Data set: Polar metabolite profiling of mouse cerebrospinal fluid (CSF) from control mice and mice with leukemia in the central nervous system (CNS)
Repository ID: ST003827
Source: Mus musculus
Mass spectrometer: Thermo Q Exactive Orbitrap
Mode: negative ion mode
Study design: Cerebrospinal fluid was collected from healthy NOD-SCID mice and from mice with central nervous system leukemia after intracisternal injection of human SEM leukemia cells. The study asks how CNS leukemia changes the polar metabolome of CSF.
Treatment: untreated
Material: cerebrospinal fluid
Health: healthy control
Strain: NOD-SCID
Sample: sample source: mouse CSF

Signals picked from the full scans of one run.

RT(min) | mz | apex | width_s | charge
8.88 | 216.993 | 1.6e6 | 11 | -
8.88 | 355.052 | 1.5e6 | 7 | 1
8.88 | 72.943 | 1.2e6 | 16 | -
8.88 | 485.079 | 1.0e6 | 11 | -
8.88 | 241.036 | 9.9e5 | 19 | -
8.88 | 352.042 | 9.4e5 | 8 | -
8.88 | 344.031 | 9.1e5 | 10 | -
8.88 | 226.997 | 8.0e5 | 5 | -
8.88 | 236.078 | 7.6e5 | 4 | -
8.88 | 377.017 | 7.0e5 | 3 | -
8.88 | 363.094 | 7.0e5 | 14 | -
8.88 | 232.046 | 6.6e5 | 5 | -
8.88 | 327.047 | 6.3e5 | 5 | -
8.88 | 350.976 | 6.1e5 | 5 | -
8.88 | 586.993 | 6.1e5 | 16 | -
8.88 | 227.021 | 6.0e5 | 4 | -
8.88 | 360.026 | 5.8e5 | 8 | -
8.88 | 304.037 | 5.7e5 | 6 | -
8.88 | 275.054 | 5.6e5 | 4 | -
8.88 | 522.976 | 5.3e5 | 5 | -
8.88 | 277.038 | 5.1e5 | 6 | -
8.88 | 447.059 | 5.0e5 | 6 | -
8.88 | 332.031 | 5.0e5 | 5 | -
8.88 | 477.070 | 5.0e5 | 5 | -
8.88 | 324.047 | 4.6e5 | 8 | -
8.88 | 348.094 | 4.5e5 | 5 | -
8.88 | 326.045 | 4.5e5 | 10 | -
8.88 | 406.045 | 4.2e5 | 5 | -
8.88 | 430.092 | 4.2e5 | 5 | -
8.88 | 357.094 | 4.0e5 | 5 | -
8.90 | 378.037 | 2.8e6 | 6 | -
8.90 | 423.060 | 8.8e5 | 16 | -
8.91 | 351.038 | 4.8e6 | 11 | -
8.91 | 325.042 | 4.6e6 | 10 | -
8.91 | 185.004 | 4.2e6 | 14 | -
8.91 | 88.988 | 3.9e6 | 103 | -
8.91 | 323.043 | 3.4e6 | 11 | -
8.91 | 218.033 | 3.2e6 | 17 | -
8.91 | 197.022 | 2.6e6 | 13 | -
8.91 | 196.025 | 2.5e6 | 11 | -
8.91 | 361.023 | 2.3e6 | 8 | -
8.91 | 305.033 | 2.0e6 | 8 | -
8.91 | 319.048 | 1.7e6 | 8 | -
8.91 | 130.062 | 1.4e6 | 11 | -
8.91 | 350.042 | 1.3e6 | 17 | -
8.91 | 184.025 | 1.3e6 | 11 | -
8.91 | 385.053 | 1.2e6 | 8 | -
8.91 | 515.089 | 1.1e6 | 12 | -
8.91 | 123.061 | 1.1e6 | 10 | -
8.91 | 160.842 | 1.1e6 | 8 | -
8.91 | 307.056 | 1.1e6 | 13 | -
8.91 | 172.025 | 1.1e6 | 10 | -
8.91 | 135.071 | 1.1e6 | 10 | -
8.91 | 343.052 | 9.4e5 | 18 | -
8.91 | 118.015 | 8.5e5 | 6 | -
8.91 | 367.106 | 7.9e5 | 8 | -
8.91 | 232.066 | 7.8e5 | 10 | -
8.91 | 242.080 | 7.8e5 | 8 | -
8.91 | 163.014 | 6.6e5 | 6 | -
8.91 | 321.094 | 4.4e5 | 5 | -
8.91 | 244.046 | 4.1e5 | 6 | -
8.91 | 290.052 | 4.1e5 | 5 | -
8.93 | 423.090 | 2.9e6 | 8 | 1
8.93 | 429.090 | 1.5e6 | 8 | -
8.94 | 353.037 | 2.5e6 | 10 | -
8.94 | 197.808 | 1.6e6 | 14 | -
8.94 | 144.969 | 1.4e6 | 8 | -
8.94 | 367.033 | 1.3e6 | 16 | -
8.94 | 255.992 | 1.1e6 | 8 | -
8.94 | 163.073 | 1.1e6 | 13 | -
8.94 | 215.056 | 1.0e6 | 14 | -
8.94 | 322.047 | 1.0e6 | 10 | -
8.94 | 279.036 | 8.8e5 | 6 | -
8.94 | 325.998 | 8.6e5 | 15 | -
8.94 | 206.031 | 7.9e5 | 48 | -
8.94 | 92.928 | 7.2e5 | 8 | -
8.94 | 118.999 | 7.1e5 | 11 | -
8.94 | 487.095 | 6.7e5 | 6 | -
8.94 | 439.074 | 6.5e5 | 13 | -
8.94 | 184.010 | 6.3e5 | 6 | -
8.94 | 308.034 | 5.5e5 | 10 | -
8.94 | 349.023 | 5.3e5 | 8 | -
8.94 | 246.057 | 4.9e5 | 5 | -
8.94 | 313.068 | 4.8e5 | 6 | -
8.94 | 399.058 | 4.6e5 | 5 | -
8.94 | 405.097 | 4.6e5 | 6 | -
8.94 | 301.057 | 4.5e5 | 5 | -
8.94 | 323.026 | 4.3e5 | 5 | -
8.94 | 285.038 | 4.2e5 | 6 | -
8.94 | 382.965 | 4.1e5 | 5 | -
8.94 | 374.074 | 4.1e5 | 13 | -
8.94 | 319.031 | 3.9e5 | 5 | -
8.94 | 469.084 | 3.9e5 | 5 | -
8.95 | 409.080 | 3.6e6 | 9 | 1
8.95 | 275.041 | 2.0e6 | 32 | 1
8.95 | 408.084 | 8.6e5 | 21 | -
8.96 | 84.009 | 2.2e6 | 40 | -
8.96 | 359.047 | 1.4e6 | 15 | -
8.96 | 439.149 | 1.4e6 | 10 | 1
8.96 | 283.023 | 1.3e6 | 11 | -
8.96 | 233.067 | 1.1e6 | 12 | -
8.96 | 199.991 | 1.1e6 | 65 | -
8.96 | 377.073 | 9.1e5 | 35 | -
8.96 | 233.030 | 8.3e5 | 10 | -
8.96 | 372.051 | 7.0e5 | 8 | -
8.96 | 321.064 | 6.8e5 | 5 | -
8.96 | 306.083 | 6.0e5 | 8 | -
8.96 | 358.071 | 5.9e5 | 5 | -
8.96 | 315.036 | 5.7e5 | 14 | -
8.96 | 483.116 | 5.5e5 | 16 | -
8.96 | 272.041 | 5.2e5 | 5 | -
8.96 | 371.021 | 5.0e5 | 5 | -
8.96 | 393.080 | 4.7e5 | 11 | -
8.96 | 239.020 | 4.4e5 | 3 | -
8.96 | 333.083 | 4.1e5 | 6 | -
8.96 | 315.094 | 3.9e5 | 5 | -
8.98 | 329.073 | 1.8e6 | 13 | -
8.99 | 310.067 | 4.0e6 | 19 | -
8.99 | 357.068 | 3.8e6 | 8 | -
8.99 | 165.031 | 2.7e6 | 10 | -
8.99 | 168.013 | 2.5e6 | 21 | -
8.99 | 331.073 | 2.3e6 | 17 | -
8.99 | 391.089 | 1.6e6 | 14 | -
8.99 | 369.014 | 1.4e6 | 9 | -
8.99 | 341.037 | 1.3e6 | 15 | -
8.99 | 195.811 | 1.2e6 | 6 | -
8.99 | 88.012 | 1.1e6 | 22 | -
8.99 | 215.021 | 1.1e6 | 6 | -
8.99 | 223.046 | 1.1e6 | 22 | -
8.99 | 219.034 | 1.1e6 | 17 | -
8.99 | 397.111 | 7.7e5 | 10 | -
8.99 | 82.954 | 6.2e5 | 14 | -
8.99 | 275.013 | 6.1e5 | 22 | -
8.99 | 465.089 | 6.1e5 | 5 | -
8.99 | 107.024 | 5.4e5 | 6 | -
8.99 | 371.030 | 5.0e5 | 11 | -
9.01 | 369.085 | 1.7e6 | 12 | -
9.01 | 294.083 | 6.2e5 | 10 | -
9.01 | 287.041 | 3.7e6 | 14 | -
9.01 | 345.068 | 3.6e6 | 11 | -
9.01 | 339.091 | 1.4e6 | 10 | -
9.01 | 180.023 | 9.5e5 | 11 | -
9.01 | 419.084 | 9.3e5 | 19 | -
9.01 | 276.073 | 8.1e5 | 14 | -
9.01 | 332.092 | 7.9e5 | 7 | -
9.01 | 396.025 | 7.3e5 | 11 | -
9.01 | 343.033 | 6.6e5 | 11 | -
9.01 | 295.067 | 6.5e5 | 14 | -
9.01 | 275.093 | 6.2e5 | 10 | -
9.01 | 368.089 | 5.9e5 | 10 | -
9.01 | 366.037 | 5.7e5 | 5 | -
9.01 | 238.065 | 5.7e5 | 10 | -
9.01 | 381.014 | 5.6e5 | 8 | -
9.01 | 114.020 | 5.5e5 | 10 | -
9.01 | 277.944 | 5.1e5 | 8 | -
9.01 | 338.909 | 5.1e5 | 9 | -
9.01 | 422.040 | 4.8e5 | 3 | -
9.01 | 371.062 | 4.7e5 | 6 | -
9.01 | 374.047 | 4.4e5 | 8 | -
9.01 | 412.099 | 4.1e5 | 11 | -
9.01 | 396.086 | 3.9e5 | 5 | -
9.03 | 355.035 | 1.9e6 | 9 | 1
9.03 | 403.089 | 7.0e5 | 16 | -
9.04 | 373.045 | 3.3e6 | 9 | -
9.04 | 165.050 | 2.8e6 | 10 | -
9.04 | 280.068 | 1.1e6 | 14 | -
9.04 | 535.097 | 8.3e5 | 10 | -
9.04 | 335.079 | 7.6e5 | 19 | -
9.04 | 451.022 | 6.8e5 | 7 | -
9.04 | 351.056 | 6.2e5 | 8 | -
9.04 | 527.123 | 5.8e5 | 6 | -
9.04 | 227.020 | 5.7e5 | 5 | -
9.04 | 394.081 | 5.3e5 | 5 | -
9.04 | 297.026 | 4.8e5 | 5 | -
9.04 | 426.937 | 4.7e5 | 6 | -
9.04 | 387.024 | 4.5e5 | 10 | -
9.06 | 375.058 | 4.9e6 | 28 | -
9.06 | 509.096 | 5.1e5 | 14 | -
9.06 | 321.093 | 4.3e5 | 10 | -
9.07 | 291.072 | 3.4e6 | 17 | 1
9.07 | 262.057 | 2.7e6 | 14 | -
9.07 | 467.086 | 2.4e6 | 15 | -
9.07 | 343.042 | 2.3e6 | 12 | -
9.07 | 393.068 | 2.0e6 | 20 | -
9.07 | 135.025 | 1.8e6 | 8 | -
9.07 | 327.057 | 1.7e6 | 12 | -
9.07 | 155.035 | 1.7e6 | 25 | -
9.07 | 320.063 | 1.4e6 | 14 | -
9.07 | 342.082 | 1.2e6 | 13 | -
9.07 | 407.084 | 1.0e6 | 18 | -
9.07 | 214.049 | 9.3e5 | 25 | -
9.07 | 170.046 | 8.6e5 | 16 | -
9.07 | 246.062 | 8.2e5 | 14 | -
9.07 | 527.043 | 7.9e5 | 12 | -
9.07 | 273.073 | 7.3e5 | 13 | -
9.07 | 202.036 | 6.9e5 | 24 | -
9.07 | 84.770 | 6.7e5 | 11 | -
9.07 | 261.025 | 6.5e5 | 5 | -
9.07 | 381.104 | 6.4e5 | 14 | -
9.07 | 248.049 | 6.1e5 | 8 | -
9.07 | 455.050 | 5.2e5 | 3 | -
9.07 | 319.079 | 4.4e5 | 13 | -
9.07 | 553.122 | 4.3e5 | 10 | -
9.07 | 513.108 | 4.2e5 | 5 | -
9.07 | 427.091 | 4.1e5 | 5 | -
9.07 | 453.089 | 3.9e5 | 5 | -
9.07 | 351.084 | 3.9e5 | 5 | -
9.09 | 161.046 | 4.4e6 | 17 | -
9.09 | 352.094 | 3.1e6 | 13 | -
9.09 | 351.094 | 2.7e6 | 13 | -
9.09 | 142.015 | 2.4e6 | 40 | -
9.09 | 193.035 | 2.1e6 | 14 | -
9.09 | 165.097 | 1.3e6 | 16 | -
9.09 | 403.053 | 1.0e6 | 25 | -
9.09 | 355.059 | 9.6e5 | 10 | -
9.09 | 95.014 | 8.2e5 | 16 | -
9.09 | 130.015 | 7.9e5 | 95 | -
9.09 | 169.062 | 7.4e5 | 19 | -
9.09 | 104.035 | 7.4e5 | 13 | -
9.09 | 380.065 | 7.4e5 | 13 | -
9.09 | 383.064 | 7.0e5 | 10 | -
9.09 | 397.080 | 6.3e5 | 19 | -
9.09 | 245.078 | 6.1e5 | 8 | -
9.09 | 366.074 | 5.7e5 | 10 | -
9.09 | 356.009 | 5.6e5 | 11 | -
9.09 | 163.014 | 5.5e5 | 8 | -
9.09 | 441.095 | 5.5e5 | 10 | -
9.09 | 118.023 | 5.5e5 | 16 | -
9.09 | 469.101 | 5.2e5 | 10 | -
9.09 | 468.089 | 5.0e5 | 11 | -
9.09 | 417.068 | 4.9e5 | 13 | -
9.09 | 344.045 | 4.6e5 | 5 | -
9.09 | 177.004 | 4.4e5 | 6 | -
9.09 | 295.056 | 4.3e5 | 5 | -
9.09 | 333.084 | 4.3e5 | 5 | -
9.09 | 271.057 | 4.0e5 | 5 | -
9.11 | 309.916 | 1.1e6 | 11 | -
9.11 | 284.041 | 7.9e5 | 12 | -
9.12 | 125.024 | 3.9e6 | 56 | -
9.12 | 263.041 | 2.4e6 | 27 | -
9.12 | 350.082 | 1.8e6 | 31 | -
9.12 | 131.035 | 1.7e6 | 25 | -
9.12 | 428.030 | 1.7e6 | 11 | -
9.12 | 354.093 | 1.5e6 | 12 | -
9.12 | 453.106 | 1.5e6 | 8 | -
9.12 | 249.025 | 1.3e6 | 14 | -
9.12 | 145.009 | 1.2e6 | 13 | -
9.12 | 222.999 | 1.0e6 | 14 | -
9.12 | 122.025 | 9.6e5 | 86 | -
9.12 | 149.046 | 8.3e5 | 14 | -
9.12 | 453.070 | 8.3e5 | 10 | -
9.12 | 293.069 | 7.8e5 | 22 | -
9.12 | 163.061 | 7.4e5 | 41 | -
9.12 | 352.069 | 7.4e5 | 17 | -
9.12 | 359.120 | 6.7e5 | 7 | -
9.12 | 160.033 | 6.0e5 | 16 | -
9.12 | 244.046 | 5.8e5 | 4 | -
9.12 | 232.046 | 5.7e5 | 12 | -
9.12 | 127.040 | 5.7e5 | 38 | -
9.12 | 392.065 | 5.7e5 | 6 | -
9.12 | 318.083 | 4.9e5 | 8 | -
9.12 | 171.041 | 4.4e5 | 17 | -
9.12 | 290.052 | 4.4e5 | 5 | -
9.12 | 239.020 | 4.2e5 | 5 | -
9.12 | 337.079 | 4.1e5 | 5 | -
9.12 | 401.073 | 4.1e5 | 6 | -
9.12 | 452.110 | 3.9e5 | 11 | -
9.14 | 367.070 | 2.5e6 | 12 | 1
9.14 | 411.096 | 2.1e6 | 17 | -
9.14 | 497.096 | 9.1e5 | 16 | -
9.15 | 438.094 | 3.3e6 | 10 | -
9.15 | 381.085 | 2.1e6 | 10 | -
9.15 | 347.063 | 1.5e6 | 15 | -
9.15 | 351.074 | 1.4e6 | 11 | -
9.15 | 376.061 | 1.0e6 | 26 | -
9.15 | 192.052 | 9.7e5 | 13 | -
9.15 | 361.078 | 9.1e5 | 17 | -
9.15 | 391.053 | 8.9e5 | 14 | -
9.15 | 466.089 | 7.5e5 | 15 | -
9.15 | 451.090 | 7.4e5 | 18 | -
9.15 | 421.080 | 7.4e5 | 17 | -
9.15 | 523.112 | 7.3e5 | 10 | -
9.15 | 180.060 | 6.9e5 | 13 | -
9.15 | 457.084 | 6.1e5 | 13 | -
9.15 | 406.100 | 6.1e5 | 13 | -
9.15 | 367.106 | 6.1e5 | 5 | -
9.15 | 253.057 | 6.0e5 | 13 | -
9.15 | 363.057 | 6.0e5 | 35 | -
9.15 | 433.044 | 5.7e5 | 8 | -
9.15 | 366.086 | 5.6e5 | 5 | -
9.15 | 549.091 | 5.5e5 | 11 | -
9.15 | 267.072 | 5.3e5 | 8 | -
9.15 | 281.031 | 5.2e5 | 10 | -
9.15 | 465.105 | 5.2e5 | 10 | -
9.15 | 391.069 | 5.0e5 | 13 | -
9.15 | 299.041 | 4.9e5 | 16 | -
9.15 | 365.073 | 4.9e5 | 16 | -
9.15 | 247.035 | 4.9e5 | 10 | -
9.15 | 333.064 | 4.6e5 | 5 | -
9.17 | 377.054 | 1.6e6 | 7 | -
9.17 | 140.035 | 2.2e6 | 46 | -
9.17 | 385.042 | 1.4e6 | 12 | -
9.17 | 418.068 | 1.4e6 | 10 | -
9.17 | 323.079 | 9.0e5 | 12 | -
9.17 | 325.059 | 7.9e5 | 8 | -
9.17 | 269.014 | 7.5e5 | 16 | -
9.17 | 243.051 | 4.2e5 | 3 | -
9.17 | 447.079 | 3.9e5 | 5 | -
9.17 | 280.057 | 3.9e5 | 10 | -
9.19 | 322.087 | 7.6e5 | 11 | -
9.20 | 437.075 | 2.0e6 | 12 | -
9.20 | 246.034 | 1.9e6 | 18 | -
9.20 | 158.046 | 1.6e6 | 33 | -
9.20 | 266.088 | 1.4e6 | 28 | -
9.20 | 325.126 | 1.4e6 | 9 | -
9.20 | 389.054 | 1.2e6 | 13 | -
9.20 | 407.064 | 9.1e5 | 15 | -
9.20 | 278.057 | 9.1e5 | 12 | -
9.20 | 282.062 | 9.0e5 | 12 | -
9.20 | 260.041 | 7.7e5 | 13 | -
9.20 | 353.037 | 7.2e5 | 15 | -
9.20 | 154.062 | 6.8e5 | 6 | -
9.20 | 151.004 | 6.6e5 | 17 | -
9.20 | 151.994 | 5.9e5 | 35 | -
9.20 | 481.101 | 5.6e5 | 13 | -
9.20 | 156.996 | 5.5e5 | 27 | -
9.20 | 97.030 | 5.4e5 | 29 | -
9.20 | 155.018 | 4.8e5 | 14 | -
9.20 | 213.041 | 4.7e5 | 10 | -
9.20 | 393.104 | 3.9e5 | 19 | -
9.22 | 334.059 | 5.3e5 | 13 | -
9.23 | 379.070 | 3.4e6 | 11 | 1
9.23 | 153.031 | 1.8e6 | 84 | -
9.23 | 135.026 | 1.2e6 | 6 | -
9.23 | 202.072 | 1.1e6 | 16 | -
9.23 | 353.993 | 1.1e6 | 16 | -
9.23 | 417.049 | 9.9e5 | 15 | -
9.23 | 339.036 | 8.9e5 | 17 | -
9.23 | 378.074 | 8.8e5 | 10 | -
9.23 | 173.046 | 8.3e5 | 10 | -
9.23 | 308.052 | 8.0e5 | 10 | -
9.23 | 364.070 | 5.6e5 | 16 | -
9.23 | 179.046 | 4.5e5 | 6 | -
9.23 | 388.058 | 4.0e5 | 6 | -
9.23 | 437.058 | 3.9e5 | 8 | -
9.25 | 357.047 | 1.9e6 | 16 | -
9.25 | 399.024 | 3.9e5 | 11 | -
9.25 | 465.070 | 1.6e6 | 16 | -
9.25 | 115.040 | 1.3e6 | 29 | -
9.25 | 86.025 | 1.0e6 | 67 | -
9.25 | 145.068 | 9.1e5 | 6 | -
9.25 | 112.040 | 9.1e5 | 38 | -
9.25 | 156.030 | 6.4e5 | 64 | -
9.25 | 181.039 | 5.5e5 | 11 | -
9.25 | 464.073 | 5.0e5 | 11 | -
9.25 | 346.057 | 4.1e5 | 8 | -
9.28 | 445.044 | 1.8e6 | 10 | 1
9.28 | 305.033 | 1.7e6 | 40 | -
9.28 | 165.020 | 1.1e6 | 16 | -
9.28 | 338.045 | 1.0e6 | 14 | -
9.28 | 328.068 | 9.1e5 | 19 | -
9.28 | 125.007 | 6.8e5 | 25 | -
9.28 | 125.036 | 5.8e5 | 10 | -
9.28 | 121.030 | 5.0e5 | 13 | -
9.28 | 172.062 | 4.5e5 | 13 | -
9.31 | 195.051 | 3.5e6 | 11 | -
9.31 | 264.073 | 3.3e6 | 16 | -
9.31 | 383.047 | 3.1e6 | 11 | -
9.31 | 141.020 | 2.9e6 | 45 | -
9.31 | 109.041 | 2.5e6 | 124 | -
9.31 | 160.062 | 1.8e6 | 45 | -
9.31 | 130.999 | 1.7e6 | 35 | -
9.31 | 390.037 | 1.4e6 | 11 | -
9.31 | 157.014 | 1.4e6 | 48 | -
9.31 | 146.059 | 1.1e6 | 14 | -
9.31 | 147.066 | 9.9e5 | 13 | -
9.31 | 145.068 | 9.6e5 | 10 | -
9.31 | 364.042 | 7.3e5 | 13 | -
9.31 | 123.009 | 6.8e5 | 40 | -
9.31 | 87.045 | 6.7e5 | 13 | -
9.31 | 166.054 | 6.0e5 | 69 | -
9.31 | 425.004 | 5.8e5 | 8 | -
9.31 | 168.030 | 5.7e5 | 32 | -
9.31 | 269.031 | 4.7e5 | 11 | -
9.31 | 190.072 | 4.6e5 | 10 | -
9.31 | 417.060 | 4.4e5 | 6 | -
9.31 | 204.051 | 4.2e5 | 6 | -
9.33 | 142.051 | 1.3e6 | 51 | -
9.33 | 113.036 | 1.0e6 | 11 | -
9.33 | 135.036 | 1.0e6 | 8 | -
9.33 | 395.064 | 1.0e6 | 12 | -
9.33 | 181.062 | 5.7e5 | 51 | -
9.33 | 342.062 | 4.4e5 | 10 | -
9.33 | 444.047 | 4.0e5 | 13 | -
9.36 | 121.041 | 1.9e6 | 83 | -
9.36 | 319.048 | 1.8e6 | 16 | -
9.36 | 218.050 | 1.6e6 | 11 | -
9.36 | 341.073 | 1.4e6 | 11 | -
9.36 | 277.038 | 1.3e6 | 33 | -
9.36 | 130.051 | 1.1e6 | 62 | -
